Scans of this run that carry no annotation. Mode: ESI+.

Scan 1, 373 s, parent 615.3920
82.9511 41
95.0881 33
132.1029 30
243.2083 27
279.2345 63
291.9016 27
303.2350 28
320.2261 45
335.1534 41
336.2486 31
337.1713 83
337.2350 93
339.1582 93
339.2495 100
340.2690 32
498.4306 29
505.3492 49
558.3204 34
559.4626 28
613.0264 30
613.4640 58
613.4960 42

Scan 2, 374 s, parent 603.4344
101.0993 6
157.1239 7
165.0932 6
172.0437 5
189.0087 5
245.2091 6
267.1271 12
282.1030 6
287.1574 10
289.0714 5
321.2422 6
324.1938 15
325.2031 7
343.1590 6
361.8396 5
449.2959 6
563.3414 7
600.4639 20
600.6802 7
601.4312 16
601.4781 65
603.4333 100

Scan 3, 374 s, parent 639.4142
213.9552 7
237.1180 7
267.1351 10
279.1577 7
304.9122 8
324.2093 31
339.1865 7
359.1463 8
361.2273 7
392.2023 7
432.2273 7
464.4307 7
501.4448 7
501.6580 7
581.4662 11
601.4175 15
603.4368 100
604.4384 51
605.4604 7
636.4628 7
637.4441 17
637.5366 9

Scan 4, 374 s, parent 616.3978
114.9854 11
170.9932 10
181.0521 12
199.9927 10
204.9675 10
207.0629 18
209.1534 11
213.0464 11
267.9540 12
278.0983 11
279.2339 23
311.9419 10
335.1495 14
337.1667 100
337.2332 14
338.1656 18
339.1690 33
339.2488 40
359.0558 10
540.0021 17
573.3863 15
613.4384 10

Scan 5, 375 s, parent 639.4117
217.0435 3
284.2646 5
307.2535 4
307.2851 4
325.2147 5
335.8366 4
357.2274 3
359.2158 3
392.8120 4
400.8263 4
569.6561 3
597.4282 6
601.4050 6
601.4500 5
603.4344 100
603.4935 3
604.4342 28
605.4528 9
636.4528 4
637.0203 4
637.4525 10
637.5214 6

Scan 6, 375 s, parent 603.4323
90.9800 9
98.1212 7
161.1377 11
195.1335 8
219.0458 9
235.1055 8
242.8496 8
267.1337 9
283.0199 8
287.0887 8
302.2230 10
309.1125 10
324.2006 13
326.2227 9
333.1732 14
389.9706 8
406.9815 8
561.4754 7
583.4791 11
601.4286 18
601.4752 71
603.4335 100

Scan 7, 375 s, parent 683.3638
142.0425 42
165.0097 42
194.9909 46
211.0930 63
241.0579 39
263.0537 48
268.0945 42
279.2317 60
309.2852 45
316.9262 48
367.1202 57
505.4052 42
506.2298 55
528.9374 43
530.2197 60
625.4067 69
626.3960 100
627.4163 57
643.3964 43
647.4725 93
660.4510 64
673.4777 45

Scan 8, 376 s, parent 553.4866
82.9447 6
107.9629 5
221.0005 4
229.1967 5
271.2014 6
299.3456 5
301.2563 8
349.3430 5
392.4139 5
437.3582 7
486.3677 5
489.4536 16
490.4660 7
517.4667 31
535.4819 10
537.5026 6
550.5641 5
550.6278 100
551.2830 5
551.3563 9
551.4818 6
551.6324 43

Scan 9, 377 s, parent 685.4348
80.9470 4
167.0625 5
173.0139 4
284.8085 4
323.1504 4
341.1730 4
375.2130 4
517.4366 5
573.3907 5
620.9374 5
622.3947 5
623.3983 6
625.4142 11
627.4305 5
644.4205 5
646.4412 5
647.4510 11
648.4485 5
649.4730 4
682.7734 6
683.3756 19
685.4336 100

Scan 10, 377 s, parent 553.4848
143.1103 6
216.9256 6
263.2690 5
265.8544 8
280.2653 5
282.2688 6
300.3511 5
322.7700 5
436.2989 5
485.3580 6
490.4628 5
497.4284 6
509.2755 5
517.4715 9
518.3964 5
540.4349 6
550.6304 100
550.7579 7
551.3640 6
551.3964 9
551.6346 47
553.4783 5

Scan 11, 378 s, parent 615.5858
125.0188 8
139.1146 7
173.1338 8
205.1584 7
230.9971 7
242.8671 7
264.2245 7
266.0849 8
279.1534 7
279.2322 29
280.2248 7
318.2153 7
319.2183 12
337.1700 19
339.1648 13
341.2092 9
359.1196 8
549.3434 7
570.1044 8
612.2423 7
613.3337 7
615.5840 100

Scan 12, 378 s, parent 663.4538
161.1314 12
221.1081 17
307.1101 11
328.0931 13
439.2060 52
452.2282 11
495.2637 100
496.2745 17
551.3386 70
552.3300 22
579.3532 13
607.3846 80
608.3942 38
609.4101 19
624.4607 26
625.4205 38
625.4427 38
626.4247 46
627.4277 24
645.4957 12
661.4266 18
663.4500 97

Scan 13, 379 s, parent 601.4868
80.9504 7
177.0573 5
192.9049 5
230.1240 6
243.9416 6
267.1310 12
284.8544 4
320.2316 5
321.2420 19
323.1917 5
324.2063 18
389.3484 5
444.7057 6
450.3377 7
533.4916 6
543.5170 5
553.9668 5
564.2581 6
598.4655 14
598.6135 6
599.4655 37
601.4803 100

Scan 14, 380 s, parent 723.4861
495.2660 4
496.2698 2
497.2748 2
551.3281 5
552.3274 3
607.3948 6
608.4189 3
609.3988 2
625.4186 3
626.4236 2
663.4546 12
664.4520 4
685.4368 100
686.4399 28
687.4437 5

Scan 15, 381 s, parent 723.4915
383.1419 2
440.2095 2
495.2694 4
496.2680 2
551.3292 7
581.4427 3
607.3928 5
608.3920 5
663.4508 13
664.4544 9
685.3397 3
685.4350 100
685.5693 2
686.4360 38
687.4354 8

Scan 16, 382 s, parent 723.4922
383.1430 2
439.2041 3
495.2681 5
551.3242 6
607.3900 7
608.3940 5
663.4600 13
664.4562 5
685.4370 100
686.4376 28
687.4451 6
703.4446 2

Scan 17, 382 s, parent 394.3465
99.0834 7
107.9685 14
139.1105 6
158.9663 6
242.8450 7
244.8393 7
331.1653 7
355.1187 9
392.1963 6
394.3484 100

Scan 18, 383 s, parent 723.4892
383.1426 2
439.1965 3
495.2599 7
551.3315 6
552.3485 3
607.3905 4
608.3995 4
663.4534 13
664.4541 5
665.4679 3
685.3355 2
685.4352 100
686.4379 39
687.4484 4

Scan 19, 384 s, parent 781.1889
124.0878 4
184.0774 4
223.0668 7
266.9960 3
285.0125 3
297.0818 5
299.0735 8
342.0286 4
355.0711 15
356.0735 6
357.0673 10
360.0181 4
371.1031 8
372.1068 10
373.0963 6
429.0881 5
446.1263 4
447.1180 10
581.4514 3
615.3721 3
625.4147 4
781.1827 100

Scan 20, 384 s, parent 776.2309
184.0769 19
221.0836 15
223.0652 28
281.0519 18
297.0842 19
299.0628 44
300.0583 21
300.0790 17
341.0178 43
355.0706 100
356.0728 49
357.0754 14
358.0749 15
359.0243 34
371.1025 81
372.1013 26
373.0980 30
429.0930 12
445.1190 48
446.1205 15
447.1179 21
503.1037 13

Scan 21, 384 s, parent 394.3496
80.9507 100
150.1013 48
229.0133 65
230.0181 44
250.0132 63
270.9767 40
297.1156 31
333.1333 46
372.2048 50
378.2910 44
379.2984 38

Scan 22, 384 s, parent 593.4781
80.9475 9
81.0675 11
109.1003 11
155.1132 9
198.8655 11
210.8855 10
254.1180 11
279.2334 13
293.1364 12
309.3286 11
310.3115 45
311.3234 22
317.2033 24
326.3449 11
327.3381 23
339.2458 21
464.3515 9
471.2860 9
475.2962 13
519.3303 9
591.4966 13
593.4781 100

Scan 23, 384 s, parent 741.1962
83.0598 12
165.0880 14
167.0591 20
252.9619 10
281.0521 10
299.0609 100
300.0645 28
355.0712 21
429.0905 19
430.0808 16
455.3172 11
486.4236 12
503.1207 29
504.1150 12
563.3502 12
575.4022 13
575.7464 12
603.4378 14
625.4454 12
683.3950 13
685.4354 23
739.6501 11

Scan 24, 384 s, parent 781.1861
116.1068 3
124.0887 3
167.0556 3
208.0300 3
297.0898 3
298.0781 3
299.0593 6
355.0703 7
356.0676 5
357.0725 4
361.0226 3
371.0993 6
372.1039 5
373.1015 13
374.1041 4
429.0839 3
430.0872 6
445.1054 3
446.1216 7
448.1234 3
505.1073 3
781.1899 100

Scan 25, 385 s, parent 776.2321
223.0634 39
239.0938 17
266.9977 14
281.0533 27
299.0602 36
300.0645 15
341.0144 26
355.0697 80
356.0708 30
357.0686 23
359.0348 23
360.0291 21
371.1034 100
372.1048 47
373.0910 12
429.0630 13
429.0956 28
430.0877 23
445.1198 43
446.1165 23
503.0995 20
505.0935 15

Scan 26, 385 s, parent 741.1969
225.0409 20
239.0917 16
266.9902 16
281.0542 43
299.0602 100
300.0643 44
301.0563 16
341.0156 15
343.0133 20
344.0159 23
355.0808 24
359.0294 18
429.0913 18
431.0919 16
495.2672 15
503.1077 16
504.1173 29
625.4100 31
643.4374 19
685.4339 41
686.4380 29
739.5357 23

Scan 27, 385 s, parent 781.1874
102.0675 5
214.7922 5
223.0680 8
285.0221 8
299.0594 8
301.0678 6
344.0142 5
356.0779 6
357.0648 9
365.1550 5
371.1091 19
372.0959 8
373.1074 13
430.0927 9
431.0864 7
432.0849 8
446.1198 5
625.4119 6
626.4254 5
751.2773 6
778.4344 5
781.1894 100

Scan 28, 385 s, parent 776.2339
152.0324 11
223.0677 15
224.0671 14
281.0491 28
285.0045 19
297.0854 33
299.0619 37
337.1692 12
355.0716 100
356.0680 11
357.0631 11
360.0376 17
371.1032 87
372.1135 18
373.1040 22
429.0839 28
431.0934 14
445.1190 32
466.2694 12
503.1122 15
505.3289 12
741.9972 16

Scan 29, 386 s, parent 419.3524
99.0496 2
125.0594 3
129.0943 2
141.0540 2
153.0555 74
154.0585 3
167.0739 2
209.1093 2
400.0363 2
419.3536 100

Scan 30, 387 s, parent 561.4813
80.9525 12
133.9797 12
140.0718 13
168.9680 10
201.1566 9
263.0581 10
272.9753 9
285.8387 10
299.3087 18
309.3379 12
310.3232 9
312.0687 12
375.3468 10
391.3587 11
405.3727 10
498.1037 10
521.1409 12
526.4719 9
527.4755 9
546.4772 10
559.3835 10
559.5184 100

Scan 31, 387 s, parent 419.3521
80.9490 5
141.0526 5
153.0560 86
154.0586 8
155.0609 3
167.0723 2
190.9011 2
196.1691 2
417.2575 2
417.3387 2
419.3536 100

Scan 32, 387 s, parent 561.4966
148.9377 8
223.8856 19
240.8531 13
266.2143 11
267.1218 9
295.1253 14
328.8465 11
335.2617 9
358.1163 9
379.3498 9
391.3557 10
403.3665 9
407.3259 11
419.4111 14
421.1919 12
446.4080 10
474.1251 9
495.4301 9
528.4440 9
559.4548 9
559.5180 100
561.4891 52

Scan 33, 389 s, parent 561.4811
123.1174 11
162.0536 10
165.0983 11
225.8664 13
291.3109 12
292.9110 11
299.1235 10
299.2923 11
307.2342 9
311.2333 13
356.0310 12
369.7809 9
380.2496 10
430.9608 11
431.8331 12
446.3970 10
447.7351 9
523.3768 11
528.3962 16
559.4492 20
559.5140 100
561.4880 45

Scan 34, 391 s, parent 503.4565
90.9723 8
221.1515 14
225.8857 5
276.8079 6
280.7967 6
302.9031 7
327.9409 8
336.9883 13
343.0922 11
361.1305 11
361.2571 13
381.1074 12
448.8041 8
463.0073 8
483.4026 6
495.3059 8
501.2706 6
501.3450 7
501.3852 7
503.4526 100

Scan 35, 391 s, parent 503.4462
138.0724 12
184.9861 9
198.8688 12
207.1027 9
220.9855 12
223.0244 8
255.2422 9
286.8316 8
293.9818 8
299.1252 8
299.1970 8
300.8109 14
347.2823 9
371.0974 9
389.8982 8
423.9744 8
440.9531 8
462.9886 11
466.3565 12
467.3420 9
501.3523 13
503.4531 100

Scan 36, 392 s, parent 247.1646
80.9469 8
93.1316 3
114.0471 6
119.9562 6
124.0875 100
125.0819 7
125.0963 13
148.0886 21
181.9712 5
184.8890 5
190.0110 4
201.8848 5
206.1389 8
240.8752 6

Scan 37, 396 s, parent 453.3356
111.0062 8
153.1311 6
171.1325 5
187.0384 95
188.0300 10
205.0473 6
206.9006 7
239.1135 7
263.1277 3
267.2529 6
270.3135 4
285.8162 5
313.0638 3
326.0556 6
358.7305 4
371.7610 4
387.8069 5
408.2621 3
411.4531 6
449.2590 6
451.2732 5
453.3347 100

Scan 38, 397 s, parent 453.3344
80.9473 5
115.0832 5
171.1369 4
184.1302 5
187.0375 98
187.9990 5
188.0415 27
192.0595 5
200.8576 4
205.0427 9
221.1142 5
240.7700 4
244.8498 5
253.0988 5
315.1822 4
384.2647 4
393.2335 5
395.2068 4
399.8621 6
437.4198 4
451.3452 4
453.3349 100

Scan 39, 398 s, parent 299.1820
130.0894 7
161.0190 8
162.9077 7
172.0768 10
184.8896 23
233.9469 8
240.9100 5
241.1289 6
251.9056 5
253.8749 5
257.0534 12
263.2422 8
299.1815 100

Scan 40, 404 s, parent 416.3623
80.9502 86
82.9470 50
90.9800 17
140.9014 17
151.0764 100
179.0597 15
191.1093 13
191.9038 16
196.8704 20
217.0023 17
219.0623 18
254.0548 15
323.1876 18
357.1654 19
358.1522 19
362.1960 18
368.0127 19
378.0135 9
383.2484 13
387.2044 11
397.3078 14
414.2817 28

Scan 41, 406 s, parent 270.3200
80.9480 29
184.8935 67
189.1109 48
233.0404 55
251.0899 60
254.2477 100

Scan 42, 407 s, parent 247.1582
80.9491 6
124.0888 100
125.0909 9
135.9689 10
150.9609 8
165.1110 4
207.1435 17
214.9466 6
228.0283 7

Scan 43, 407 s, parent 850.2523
223.0540 13
224.0621 12
266.8530 10
268.9696 11
281.0510 22
355.0706 100
356.0715 46
357.0724 13
359.0329 29
371.1030 45
372.1184 17
373.0869 18
429.0857 36
445.0876 16
447.1245 24
465.8377 11
472.7204 12
485.1758 11
487.4877 12
506.8700 11
642.6055 11
848.0566 12

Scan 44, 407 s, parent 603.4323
91.9831 11
172.9919 11
198.8681 8
208.8953 10
222.9749 13
224.9499 9
255.9233 7
263.1306 11
263.2382 8
277.9076 11
325.2604 8
349.1836 18
362.8840 8
372.7318 9
450.9601 8
458.2942 13
461.0022 10
482.8987 8
514.4697 10
524.9451 8
601.5241 42
603.4383 100

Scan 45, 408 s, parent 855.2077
165.0535 3
184.0741 7
190.9010 3
225.0480 4
281.0522 5
341.0181 4
355.0795 11
356.0693 9
357.0699 7
371.1007 18
372.1028 4
373.0781 5
373.1092 6
429.0882 4
439.2514 3
445.1142 4
446.1148 4
515.8652 4
621.3698 4
851.5760 4
852.2885 4
855.2042 100

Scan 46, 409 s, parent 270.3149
80.9504 6
228.8776 4
270.3124 100

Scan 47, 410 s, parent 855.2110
115.9698 4
209.0299 4
223.0604 4
224.0847 4
225.0424 4
281.0491 5
301.0586 12
340.8909 5
355.0694 14
356.0775 7
371.1061 12
372.1029 6
429.0799 8
430.0821 6
445.1249 11
447.1163 6
517.6877 7
542.3705 5
558.6158 4
842.2239 4
853.5671 9
855.2025 100

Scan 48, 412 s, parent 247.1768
80.9492 11
108.0634 6
115.0384 6
123.9622 4
124.0892 100
125.0914 11
148.0835 6
188.0353 3
190.1208 3
191.0313 5
194.8656 4
203.9052 3
206.1442 5
206.9823 4
228.1338 3
231.1546 8

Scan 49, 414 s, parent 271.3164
82.9489 49
148.0883 47
184.9824 44
186.2199 57
197.1330 40
198.1211 40
254.1360 49
271.3192 100

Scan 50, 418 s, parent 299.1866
90.9777 13
213.9790 10
299.1853 100

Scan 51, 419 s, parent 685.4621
83.0501 65
157.0012 69
196.0651 60
196.8656 56
216.9289 58
217.1740 75
223.0602 63
279.1334 58
319.8939 85
339.1432 73
341.1129 69
402.7122 60
430.9098 98
489.3339 77
504.4392 67
616.4112 56
625.3888 65
627.4492 100
629.4625 63
630.5608 69
647.0110 58
682.5207 73

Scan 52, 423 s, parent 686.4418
147.0032 56
227.8714 54
233.8887 51
281.1322 77
281.8367 68
313.1490 63
327.0067 100
330.7992 47
386.9173 61
494.1216 58
501.1697 53
510.9944 46
534.7772 47
536.7748 53
553.8068 54
649.4668 46
662.9794 53
680.2793 47
683.1121 70
683.3296 47
683.4582 54
683.6348 56

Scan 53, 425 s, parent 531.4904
80.9495 3
82.9478 6
167.1396 5
190.9044 7
196.8663 3
200.0183 3
216.9170 7
226.9510 5
238.1161 3
286.8348 3
299.1235 4
321.0161 4
324.8974 4
357.8521 5
372.8847 4
387.8202 4
440.8186 4
451.0011 4
453.7963 3
463.1801 4
487.8004 5
531.4910 100

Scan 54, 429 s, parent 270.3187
80.9461 7
133.9723 6
182.0984 4
195.8055 7
270.3157 100

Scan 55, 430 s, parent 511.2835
117.9590 10
135.0061 8
142.9399 100
147.1252 11
200.8579 7
206.8933 7
208.8895 14
216.9229 23
257.2718 7
285.1392 11
296.8553 9
367.1917 8
381.1151 7
416.8018 8
463.8120 7
469.7910 7
493.0251 9
509.2489 7
509.4129 9
509.4517 7
509.4909 9
511.2774 7

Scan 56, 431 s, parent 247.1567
80.9503 5
116.0534 8
124.0555 10
124.0880 100
125.0891 13
129.9443 4
135.1565 4
163.9598 7
206.1335 9
217.8856 9
218.8975 6

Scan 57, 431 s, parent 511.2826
107.9672 6
142.9404 100
158.9613 7
160.9503 7
180.9028 8
185.8923 5
190.9007 7
193.0892 6
195.2506 5
216.9313 8
218.9214 8
226.9572 6
254.2397 6
264.9003 6
274.2838 8
289.8131 6
327.2005 7
467.2020 9
470.9743 6
481.2501 6
509.5179 12
511.2834 29

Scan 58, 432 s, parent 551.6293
142.9404 69
195.0651 8
210.9570 9
214.9345 9
216.9110 8
280.9013 7
283.1198 8
298.3529 20
343.1541 9
384.8591 7
430.8805 7
511.2786 33
512.2859 18
521.7984 8
529.2977 11
530.2970 8
530.5331 7
533.3006 8
549.3030 11
549.4417 12
549.8968 7
551.6352 100

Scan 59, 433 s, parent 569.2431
80.9509 7
82.9465 7
107.9706 6
158.9614 6
164.9226 100
197.9313 9
198.8687 7
200.8971 8
206.1311 6
245.9029 7
256.8192 7
335.8755 8
336.9334 6
360.8910 7
368.9308 6
397.0256 6
415.8301 7
510.9548 6
547.0909 6
566.6050 6
567.3430 7
567.5372 6

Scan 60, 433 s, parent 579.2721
142.9401 9
164.9220 100
182.9340 7
184.8880 7
208.8876 9
210.9275 16
215.0262 10
216.9203 7
261.9835 9
265.1696 13
282.2704 10
295.0921 8
314.0994 8
318.1005 9
349.9025 7
356.9767 9
370.3559 9
411.0957 10
441.0372 8
465.2233 8
517.3182 8
557.4201 9

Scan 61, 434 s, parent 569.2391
82.9475 9
160.9505 5
164.9215 100
200.8964 26
202.9027 8
216.9225 17
226.9499 5
254.8320 4
290.9720 5
311.2884 4
332.8243 7
336.9801 5
383.0098 7
399.0480 7
400.3337 4
427.0149 5
432.8192 5
446.8040 5
531.0428 6
531.1279 5
554.4774 5
567.4427 5

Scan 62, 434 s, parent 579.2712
107.9671 10
142.9430 12
164.8613 13
164.9223 100
165.9215 10
206.8981 10
223.2002 10
225.0588 10
226.9471 20
249.1541 10
258.8409 10
272.8672 9
293.8682 9
330.8751 8
371.0776 13
377.1986 13
378.1139 8
408.1699 10
414.2151 8
440.3602 10
488.7066 10
576.3724 11

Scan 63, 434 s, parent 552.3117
80.9520 5
142.9402 94
158.9615 9
210.8886 5
220.8633 4
249.1019 6
345.2452 5
358.7513 4
386.0346 4
401.1363 6
436.7162 5
438.1810 5
490.9528 5
505.4891 4
511.2841 10
512.2919 6
513.2901 5
537.3554 5
538.5119 5
549.2815 5
550.6291 100
550.7303 6

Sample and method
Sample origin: Homo sapiens
Instrument: maXis
Data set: DrugMetabolism
